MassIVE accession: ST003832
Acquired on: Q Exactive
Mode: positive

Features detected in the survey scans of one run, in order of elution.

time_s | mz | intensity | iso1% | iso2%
445 | 150.076 | 2.3e5 | - | -
445 | 194.113 | 1.5e5 | - | -
445 | 142.096 | 1.3e5 | - | -
445 | 615.173 | 1.2e5 | - | -
445 | 116.038 | 9.1e4 | - | -
445 | 119.081 | 8.8e4 | - | -
445 | 383.150 | 8.1e4 | - | -
447 | 384.152 | 5.6e5 | - | -
447 | 123.044 | 5.0e5 | 13 | -
447 | 122.081 | 3.5e5 | - | -
447 | 156.075 | 3.3e5 | - | -
447 | 147.044 | 3.2e5 | - | -
447 | 173.081 | 3.1e5 | - | -
447 | 229.154 | 2.0e5 | - | -
447 | 453.173 | 1.3e5 | - | -
447 | 429.044 | 1.2e5 | - | -
447 | 235.056 | 9.9e4 | - | -
447 | 308.116 | 8.0e4 | - | -
447 | 129.092 | 7.6e4 | - | -
447 | 419.059 | 6.6e4 | - | -
447 | 450.169 | 5.6e4 | - | -
447 | 190.102 | 5.1e4 | - | -
448 | 426.157 | 1.5e5 | - | -
448 | 188.071 | 1.2e5 | - | -
448 | 416.129 | 1.1e5 | - | -
448 | 367.049 | 9.5e4 | - | -
448 | 480.115 | 7.3e4 | - | -
448 | 394.169 | 6.3e4 | - | -
450 | 366.096 | 4.9e5 | - | -
450 | 171.077 | 3.8e5 | - | -
450 | 633.200 | 1.3e5 | - | -
450 | 223.093 | 1.2e5 | - | -
450 | 786.162 | 1.1e5 | - | -
450 | 354.112 | 5.6e4 | - | -
450 | 228.232 | 5.4e4 | - | -
451 | 115.039 | 3.5e5 | - | -
451 | 257.038 | 1.9e5 | - | -
451 | 178.159 | 7.2e4 | - | -
451 | 301.031 | 6.9e4 | - | -
451 | 273.038 | 6.1e4 | - | -
451 | 85.028 | 5.9e4 | - | -
451 | 142.050 | 5.3e4 | - | -
451 | 125.035 | 4.9e4 | - | -
453 | 285.057 | 5.4e5 | 14 | -
453 | 399.145 | 5.3e5 | - | -
453 | 389.118 | 3.7e5 | 23 | -
453 | 202.119 | 2.8e5 | - | -
453 | 366.139 | 2.2e5 | - | -
453 | 199.071 | 2.2e5 | - | -
453 | 138.076 | 1.6e5 | - | -
453 | 153.066 | 1.2e5 | - | -
453 | 208.103 | 1.1e5 | - | -
453 | 181.061 | 1.1e5 | - | -
453 | 198.076 | 9.2e4 | - | -
453 | 289.072 | 8.4e4 | - | -
453 | 488.141 | 8.2e4 | - | -
453 | 385.156 | 6.9e4 | - | -
453 | 138.091 | 6.5e4 | - | -
453 | 160.133 | 6.3e4 | - | -
453 | 167.045 | 5.1e4 | - | -
454 | 308.133 | 3.4e5 | - | -
454 | 148.097 | 2.5e5 | - | -
454 | 451.136 | 1.7e5 | - | -
454 | 322.076 | 1.3e5 | - | -
454 | 197.045 | 1.1e5 | - | -
454 | 130.086 | 6.4e4 | - | -
456 | 386.168 | 1.8e5 | - | -
456 | 160.060 | 1.6e5 | - | -
456 | 223.032 | 1.4e5 | - | -
456 | 227.055 | 1.2e5 | - | -
456 | 377.088 | 1.1e5 | - | -
456 | 280.135 | 8.0e4 | - | -
456 | 148.043 | 6.2e4 | - | -
456 | 223.100 | 6.0e4 | - | -
456 | 264.155 | 5.9e4 | - | -
456 | 95.060 | 5.2e4 | - | -
457 | 220.094 | 2.7e5 | - | -
457 | 323.108 | 2.4e5 | - | -
457 | 154.056 | 1.4e5 | - | -
457 | 380.154 | 1.3e5 | - | -
457 | 160.097 | 1.3e5 | - | -
457 | 188.092 | 1.3e5 | - | -
457 | 150.128 | 8.7e4 | - | -
457 | 207.124 | 6.6e4 | - | -
457 | 537.165 | 5.6e4 | - | -
457 | 233.113 | 5.2e4 | - | -
459 | 561.157 | 8.9e4 | - | -
459 | 142.086 | 7.0e4 | - | -
459 | 328.106 | 6.9e4 | - | -
460 | 351.103 | 4.4e5 | 22 | -
460 | 246.001 | 3.3e5 | - | -
460 | 209.049 | 9.4e4 | - | -
460 | 281.106 | 7.1e4 | - | -
460 | 250.987 | 7.1e4 | - | -
460 | 119.034 | 5.9e4 | - | -
460 | 72.044 | 4.9e4 | - | -
462 | 459.126 | 4.1e5 | 20 | -
462 | 441.116 | 3.2e5 | - | -
462 | 177.062 | 2.9e5 | - | -
462 | 216.086 | 1.4e5 | - | -
462 | 170.081 | 1.1e5 | - | -
462 | 184.060 | 5.5e4 | - | -
463 | 327.103 | 5.7e5 | - | -
463 | 331.137 | 2.4e5 | - | -
463 | 253.103 | 1.9e5 | - | -
463 | 325.123 | 1.8e5 | - | -
463 | 760.583 | 1.6e5 | - | -
463 | 204.098 | 1.2e5 | - | -
463 | 367.093 | 7.7e4 | - | -
463 | 147.088 | 6.5e4 | - | -
463 | 261.108 | 6.2e4 | - | -
463 | 237.196 | 6.1e4 | - | -
463 | 147.092 | 5.8e4 | - | -
463 | 255.060 | 5.8e4 | - | -
463 | 218.046 | 5.4e4 | - | -
463 | 155.114 | 4.9e4 | - | -
463 | 228.098 | 4.9e4 | - | -
465 | 124.087 | 5.7e5 | - | -
465 | 205.191 | 1.8e5 | - | -
465 | 235.129 | 1.1e5 | - | -
465 | 208.093 | 6.4e4 | - | -
465 | 159.040 | 6.2e4 | - | -
466 | 277.089 | 1.9e5 | - | -
466 | 458.130 | 9.5e4 | - | -
466 | 302.136 | 8.5e4 | - | -
466 | 247.057 | 6.2e4 | - | -
466 | 364.116 | 6.0e4 | - | -
466 | 252.009 | 4.9e4 | - | -
468 | 406.078 | 2.0e5 | - | -
468 | 388.067 | 1.2e5 | - | -
468 | 272.134 | 6.8e4 | - | -
469 | 354.128 | 2.0e5 | 22 | -
469 | 486.063 | 9.9e4 | - | -
469 | 123.040 | 9.7e4 | - | -
469 | 402.075 | 6.3e4 | - | -
469 | 543.149 | 6.3e4 | - | -
469 | 368.099 | 5.7e4 | - | -
471 | 231.109 | 5.4e5 | - | -
471 | 464.081 | 5.4e5 | 20 | -
471 | 252.107 | 3.9e5 | - | -
471 | 294.132 | 3.1e5 | - | -
471 | 276.119 | 2.8e5 | - | -
471 | 296.148 | 2.5e5 | - | -
471 | 74.096 | 2.4e5 | - | -
471 | 190.082 | 1.9e5 | - | -
471 | 446.071 | 1.7e5 | - | -
471 | 463.086 | 1.7e5 | - | -
471 | 367.084 | 1.4e5 | - | -
471 | 322.124 | 1.2e5 | - | -
471 | 230.113 | 8.6e4 | - | -
471 | 147.022 | 6.4e4 | - | -
471 | 354.043 | 5.9e4 | - | -
471 | 480.055 | 5.7e4 | - | -
472 | 218.113 | 3.3e5 | - | -
472 | 290.134 | 2.1e5 | - | -
472 | 257.027 | 1.7e5 | - | -
472 | 423.105 | 1.2e5 | - | -
472 | 488.141 | 8.7e4 | - | -
472 | 410.073 | 8.0e4 | - | -
472 | 378.113 | 6.9e4 | - | -
472 | 363.114 | 5.1e4 | - | -
474 | 376.084 | 4.4e5 | - | -
474 | 364.156 | 3.3e5 | - | -
474 | 201.087 | 2.8e5 | - | -
474 | 349.087 | 2.1e5 | - | -
474 | 211.012 | 1.6e5 | - | -
474 | 385.128 | 1.5e5 | - | -
474 | 236.064 | 1.4e5 | - | -
474 | 213.123 | 1.4e5 | - | -
474 | 136.112 | 1.0e5 | - | -
474 | 319.113 | 5.9e4 | - | -
474 | 387.122 | 5.0e4 | - | -
474 | 183.077 | 4.8e4 | - | -
475 | 265.114 | 2.2e5 | - | -
475 | 175.035 | 1.1e5 | - | -
475 | 440.119 | 1.0e5 | - | -
475 | 164.067 | 6.4e4 | - | -
475 | 315.142 | 5.9e4 | - | -
475 | 309.129 | 5.1e4 | - | -
477 | 350.101 | 2.2e5 | - | -
477 | 106.086 | 1.5e5 | - | -
477 | 379.097 | 1.4e5 | - | -
477 | 318.108 | 6.6e4 | - | -
477 | 331.113 | 5.3e4 | - | -
478 | 316.113 | 9.8e4 | - | -
478 | 338.101 | 9.7e4 | - | -
478 | 288.069 | 6.3e4 | - | -
478 | 236.076 | 5.8e4 | - | -
480 | 192.086 | 3.9e5 | - | -
480 | 366.131 | 1.2e5 | - | -
480 | 344.115 | 1.1e5 | - | -
480 | 193.083 | 7.9e4 | - | -
480 | 367.094 | 7.3e4 | - | -
480 | 75.055 | 6.4e4 | - | -
480 | 392.060 | 5.6e4 | - | -
481 | 163.108 | 2.2e5 | - | -
481 | 161.056 | 1.9e5 | - | -
481 | 308.123 | 1.3e5 | - | -
481 | 172.007 | 6.1e4 | - | -
481 | 275.073 | 6.0e4 | - | -
481 | 230.186 | 5.5e4 | - | -
481 | 473.264 | 5.3e4 | - | -
483 | 173.092 | 5.1e5 | 12 | -
483 | 306.129 | 3.6e5 | - | -
483 | 173.066 | 1.6e5 | - | -
483 | 74.023 | 1.6e5 | - | -
483 | 156.040 | 9.8e4 | - | -
483 | 319.063 | 7.5e4 | - | -
483 | 153.040 | 6.9e4 | - | -
483 | 409.125 | 6.6e4 | - | -
483 | 75.026 | 6.2e4 | - | -
483 | 445.074 | 6.2e4 | - | -
483 | 247.079 | 6.1e4 | - | -
483 | 255.008 | 5.8e4 | - | -
483 | 409.089 | 5.5e4 | - | -
484 | 77.027 | 2.1e5 | - | -
484 | 171.070 | 1.4e5 | - | -
484 | 245.126 | 1.2e5 | - | -
484 | 279.046 | 1.2e5 | - | -
484 | 167.053 | 9.7e4 | - | -
484 | 117.068 | 9.6e4 | - | -
484 | 377.118 | 9.4e4 | - | -
484 | 78.036 | 9.1e4 | - | -
484 | 575.967 | 8.7e4 | - | -
484 | 383.152 | 7.8e4 | - | -
484 | 327.158 | 6.0e4 | - | -
484 | 235.080 | 5.8e4 | - | -
484 | 190.050 | 5.6e4 | - | -
484 | 419.059 | 4.9e4 | - | -
486 | 442.977 | 3.2e5 | - | -
486 | 214.082 | 1.9e5 | - | -
486 | 592.994 | 1.4e5 | - | -
486 | 231.145 | 1.1e5 | - | -
486 | 316.063 | 5.9e4 | - | -
486 | 352.087 | 5.6e4 | - | -
487 | 810.132 | 2.8e5 | 32 | 25
487 | 212.084 | 1.2e5 | - | -
487 | 229.043 | 1.2e5 | - | -
487 | 312.996 | 9.7e4 | - | -
487 | 244.129 | 7.0e4 | - | -
487 | 418.977 | 6.1e4 | - | -
487 | 470.130 | 6.1e4 | - | -
487 | 163.133 | 5.3e4 | - | -
487 | 154.056 | 4.9e4 | - | -
489 | 257.038 | 4.4e5 | - | -
489 | 414.153 | 4.2e5 | - | -
489 | 273.012 | 7.4e4 | - | -
489 | 393.290 | 6.7e4 | - | -
489 | 274.274 | 5.4e4 | - | -
489 | 373.123 | 4.7e4 | - | -
490 | 457.159 | 1.2e5 | - | -
490 | 413.108 | 8.5e4 | - | -
490 | 224.113 | 8.4e4 | - | -
491 | 414.104 | 2.6e5 | - | -
491 | 178.123 | 1.7e5 | - | -
491 | 235.056 | 1.5e5 | - | -
491 | 224.128 | 1.5e5 | - | -
491 | 280.114 | 1.0e5 | - | -
491 | 392.107 | 8.7e4 | - | -
491 | 331.044 | 7.6e4 | - | -
491 | 164.143 | 6.0e4 | - | -
493 | 102.128 | 5.1e5 | - | -
493 | 247.128 | 4.4e5 | - | -
493 | 232.081 | 3.1e5 | - | -
493 | 191.105 | 2.9e5 | - | -
493 | 175.071 | 2.6e5 | - | -
493 | 216.050 | 1.8e5 | - | -
493 | 347.088 | 1.7e5 | - | -
493 | 236.150 | 1.6e5 | - | -
493 | 138.079 | 1.5e5 | - | -
493 | 158.081 | 1.5e5 | - | -
493 | 130.159 | 1.3e5 | - | -
493 | 163.071 | 1.2e5 | - | -
493 | 361.207 | 1.2e5 | - | -
493 | 138.019 | 1.1e5 | - | -
493 | 378.083 | 8.8e4 | - | -
493 | 336.073 | 8.4e4 | - | -
493 | 137.079 | 8.1e4 | - | -
493 | 164.070 | 6.4e4 | - | -
493 | 147.055 | 5.6e4 | - | -
494 | 326.088 | 2.1e5 | - | -
494 | 204.063 | 1.9e5 | - | -
494 | 244.190 | 1.2e5 | - | -
494 | 362.071 | 7.1e4 | - | -
494 | 471.126 | 6.9e4 | - | -
494 | 274.067 | 6.6e4 | - | -
494 | 161.165 | 6.3e4 | - | -
496 | 98.984 | 3.7e5 | - | -
496 | 212.103 | 1.7e5 | - | -
496 | 279.118 | 1.4e5 | - | -
496 | 438.158 | 1.3e5 | - | -
496 | 472.168 | 1.0e5 | - | -
496 | 273.108 | 9.6e4 | - | -
496 | 761.586 | 7.4e4 | - | -
496 | 247.075 | 6.9e4 | - | -
496 | 324.092 | 6.5e4 | - | -
497 | 178.071 | 5.3e5 | - | -
497 | 275.087 | 4.5e5 | - | -
497 | 305.110 | 4.0e5 | - | -
497 | 245.076 | 3.9e5 | - | -
497 | 248.076 | 3.5e5 | - | -
497 | 294.081 | 2.9e5 | - | -
497 | 336.092 | 2.7e5 | - | -
497 | 261.060 | 2.6e5 | - | -
497 | 140.071 | 2.4e5 | - | -
497 | 366.115 | 2.2e5 | - | -
497 | 172.116 | 2.1e5 | - | -
497 | 202.071 | 2.0e5 | - | -
497 | 386.109 | 1.8e5 | - | -
497 | 228.098 | 1.7e5 | - | -
497 | 188.055 | 1.7e5 | - | -
497 | 390.083 | 1.6e5 | - | -
497 | 340.104 | 1.6e5 | - | -
497 | 223.092 | 1.6e5 | - | -
497 | 160.060 | 1.3e5 | - | -
497 | 200.055 | 1.1e5 | - | -
497 | 155.010 | 9.9e4 | - | -
497 | 214.071 | 9.6e4 | - | -
497 | 371.315 | 8.5e4 | - | -
497 | 462.140 | 8.5e4 | - | -
497 | 356.117 | 8.2e4 | - | -
497 | 174.076 | 8.1e4 | - | -
497 | 171.029 | 8.1e4 | - | -
497 | 308.097 | 7.9e4 | - | -
497 | 192.040 | 7.8e4 | - | -
497 | 786.598 | 7.4e4 | - | -
497 | 217.070 | 6.5e4 | - | -
499 | 227.102 | 3.3e5 | - | -
499 | 413.062 | 3.1e5 | - | -
499 | 400.125 | 3.0e5 | - | -
499 | 164.055 | 2.2e5 | - | -
499 | 235.062 | 1.9e5 | - | -
499 | 378.113 | 1.8e5 | - | -
499 | 284.294 | 1.7e5 | - | -
499 | 297.027 | 1.7e5 | - | -
499 | 438.101 | 1.6e5 | - | -
499 | 316.113 | 1.5e5 | - | -
499 | 335.084 | 1.4e5 | - | -
499 | 209.049 | 1.3e5 | - | -
499 | 407.040 | 1.3e5 | - | -
499 | 213.015 | 1.2e5 | - | -
499 | 285.013 | 1.2e5 | - | -
499 | 218.066 | 1.2e5 | - | -
499 | 242.087 | 1.2e5 | - | -
499 | 280.070 | 1.2e5 | - | -
499 | 411.104 | 1.1e5 | - | -
499 | 463.031 | 1.1e5 | - | -
499 | 412.066 | 1.0e5 | - | -
499 | 189.039 | 9.9e4 | - | -
499 | 140.011 | 9.8e4 | - | -
499 | 429.022 | 9.6e4 | - | -
499 | 472.239 | 9.0e4 | - | -
499 | 788.614 | 8.4e4 | - | -
499 | 393.100 | 8.3e4 | - | -
499 | 318.108 | 7.8e4 | - | -
499 | 187.041 | 6.7e4 | - | -
499 | 342.102 | 6.5e4 | - | -
499 | 481.042 | 5.5e4 | - | -
500 | 332.063 | 4.9e5 | - | -
500 | 162.040 | 4.8e5 | - | -
500 | 319.008 | 4.6e5 | - | -
500 | 243.061 | 3.6e5 | - | -
500 | 442.116 | 3.5e5 | - | -
500 | 245.113 | 2.8e5 | - | -
500 | 279.070 | 2.7e5 | - | -
500 | 222.061 | 2.5e5 | - | -
500 | 276.071 | 2.3e5 | - | -
500 | 328.087 | 2.2e5 | - | -
500 | 295.050 | 2.2e5 | - | -
500 | 220.081 | 2.0e5 | - | -
500 | 263.057 | 1.9e5 | - | -
500 | 226.180 | 1.5e5 | - | -
500 | 488.070 | 1.3e5 | - | -
500 | 458.076 | 1.2e5 | - | -
500 | 231.061 | 1.2e5 | - | -
500 | 119.034 | 1.2e5 | - | -
500 | 382.115 | 1.2e5 | - | -
500 | 239.066 | 1.1e5 | - | -
500 | 321.092 | 1.0e5 | - | -
500 | 279.082 | 1.0e5 | - | -
500 | 455.045 | 8.9e4 | - | -
500 | 334.982 | 8.2e4 | - | -
500 | 306.081 | 8.1e4 | - | -
500 | 259.092 | 8.1e4 | - | -
500 | 290.097 | 7.3e4 | - | -
500 | 410.041 | 6.9e4 | - | -
500 | 311.028 | 6.9e4 | - | -
500 | 339.119 | 6.6e4 | - | -
502 | 281.067 | 5.6e5 | - | -
502 | 143.045 | 4.7e5 | - | -
502 | 390.095 | 4.4e5 | 18 | -
502 | 130.050 | 4.1e5 | - | -
502 | 305.097 | 3.2e5 | - | -
502 | 337.019 | 2.7e5 | - | -
502 | 224.076 | 2.4e5 | - | -
502 | 235.092 | 2.3e5 | - | -
502 | 366.139 | 2.2e5 | - | -
502 | 225.090 | 1.8e5 | - | -
502 | 289.048 | 1.5e5 | - | -
502 | 236.076 | 1.5e5 | - | -
